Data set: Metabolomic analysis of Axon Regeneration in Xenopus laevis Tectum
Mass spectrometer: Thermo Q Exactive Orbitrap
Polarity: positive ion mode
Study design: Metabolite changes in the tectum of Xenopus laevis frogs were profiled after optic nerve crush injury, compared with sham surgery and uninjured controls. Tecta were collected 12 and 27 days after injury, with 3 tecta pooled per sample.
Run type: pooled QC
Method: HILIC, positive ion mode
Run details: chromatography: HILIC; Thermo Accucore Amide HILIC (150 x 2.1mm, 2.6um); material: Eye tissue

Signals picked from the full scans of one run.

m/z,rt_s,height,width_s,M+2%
148.9928,51,7.3e4,4,-
129.1019,51,6.0e4,4,-
126.1274,51,5.6e4,4,-
301.0738,51,5.6e4,7,-
429.3709,51,5.4e4,13,-
399.2489,51,5.2e4,8,-
208.1171,51,5.1e4,4,-
457.2751,51,4.4e4,16,-
195.1220,51,4.4e4,4,-
129.1383,51,4.3e4,4,-
160.1326,51,4.0e4,4,-
394.3511,51,3.7e4,9,-
452.3199,51,3.2e4,11,-
193.1806,51,3.2e4,6,-
188.1637,51,3.1e4,4,-
463.3009,51,3.0e4,8,-
233.0776,51,2.8e4,4,-
174.1482,51,2.8e4,4,-
376.2572,51,2.7e4,8,-
366.3198,51,2.6e4,7,-
349.3279,51,2.4e4,9,-
132.0028,52,6.3e4,7,-
308.0264,52,2.9e4,4,-
198.0970,54,1.6e5,10,-
79.9901,54,1.6e5,10,-
659.5807,54,3.9e4,17,-
180.0583,55,3.1e5,5,-
144.9816,58,3.1e5,5,-
118.1224,58,2.4e5,5,-
398.2396,58,2.1e5,7,-
365.1556,58,2.0e5,6,-
153.1380,58,1.7e5,6,-
342.3351,58,1.5e5,6,-
127.1226,58,1.5e5,6,-
321.1296,58,1.5e5,6,-
487.3584,58,1.4e5,28,-
432.2363,58,1.4e5,15,-
146.9797,58,1.4e5,4,-
443.3324,58,1.3e5,15,-
453.1653,58,1.3e5,6,-
437.1916,58,1.3e5,8,-
203.1746,58,1.2e5,5,-
119.1177,58,1.2e5,5,-
179.0630,58,1.1e5,7,-
132.1015,58,1.1e5,6,-
155.1439,58,1.1e5,6,-
531.3845,58,1.1e5,26,-
459.3272,58,1.1e5,29,-
90.9768,58,1.1e5,5,-
116.1068,58,1.1e5,5,-
473.3429,58,1.0e5,25,-
415.3011,58,1.0e5,23,-
429.3169,58,1.0e5,15,-
141.1381,58,9.7e4,6,-
277.1037,58,9.6e4,6,-
517.3690,58,7.7e4,28,-
445.3116,58,7.6e4,27,-
219.0942,58,7.5e4,14,-
173.1067,58,7.5e4,6,-
399.3064,58,7.3e4,14,-
401.2856,58,7.3e4,23,-
575.4105,58,7.1e4,26,-
107.9667,58,6.9e4,4,-
104.9923,58,6.6e4,5,-
414.2134,58,6.2e4,6,-
126.1274,58,6.2e4,6,-
284.3233,58,6.2e4,4,-
553.3112,58,6.0e4,6,-
296.2934,58,5.8e4,6,-
121.9741,58,5.8e4,5,-
641.3633,58,5.6e4,6,-
371.2752,58,5.3e4,8,-
140.0677,58,5.0e4,6,-
473.2627,58,4.9e4,21,-
284.3217,58,4.9e4,6,-
631.2983,58,4.8e4,6,-
150.1272,58,4.6e4,6,-
385.2907,58,4.6e4,8,-
503.3324,58,4.4e4,6,-
160.1326,58,4.1e4,5,-
188.1637,58,4.1e4,6,-
477.3415,58,4.0e4,6,-
591.3845,58,3.9e4,6,-
164.0394,58,3.9e4,7,-
533.3428,58,3.8e4,6,-
434.3107,58,3.7e4,16,-
543.2463,58,3.5e4,9,-
174.1482,58,3.5e4,7,-
357.2595,58,3.4e4,8,-
172.9790,58,3.3e4,8,-
577.3689,58,3.2e4,6,-
563.3532,58,3.1e4,6,-
719.3503,58,3.0e4,6,-
421.2305,58,3.0e4,6,-
635.4104,58,3.0e4,6,-
461.2852,58,2.9e4,6,-
459.3062,58,2.9e4,6,-
475.3011,58,2.8e4,6,-
148.1326,58,2.6e4,6,-
465.2591,58,2.6e4,6,-
